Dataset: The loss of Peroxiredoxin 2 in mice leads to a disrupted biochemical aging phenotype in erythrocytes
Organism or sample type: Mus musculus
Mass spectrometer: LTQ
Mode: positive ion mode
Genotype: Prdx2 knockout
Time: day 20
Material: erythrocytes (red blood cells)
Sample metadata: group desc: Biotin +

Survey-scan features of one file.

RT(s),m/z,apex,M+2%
229,140.2,1.7e4,-
229,144.2,1.6e4,-
229,332.1,1.1e4,-
229,433.4,8.8e3,-
230,445.4,4.0e4,-
230,375.2,1.9e4,-
230,811.0,1.8e4,-
230,264.1,1.4e4,-
230,260.0,1.4e4,-
230,434.3,9.5e3,-
230,336.3,1.1e4,-
230,398.2,9.6e3,-
231,392.0,2.2e4,-
231,452.3,1.0e4,-
231,329.6,3.2e4,-
231,416.2,8.9e3,-
232,462.1,1.5e4,-
232,250.0,1.4e4,-
232,445.9,9.6e3,-
232,342.1,9.3e3,-
233,719.0,3.3e4,-
233,422.1,9.1e3,-
233,411.8,3.5e4,-
233,467.1,2.4e4,-
234,228.0,2.6e4,-
234,438.1,9.9e3,-
234,319.1,2.2e4,-
234,540.2,1.1e4,-
234,434.2,8.9e3,-
234,315.0,1.1e4,-
235,436.2,1.7e4,-
235,312.1,1.5e4,-
235,337.0,1.0e4,-
235,243.2,1.7e4,-
235,335.2,1.4e4,-
235,407.1,1.1e4,-
235,519.9,1.1e4,-
235,382.8,1.0e4,-
235,356.2,9.0e3,-
236,189.1,4.0e4,-
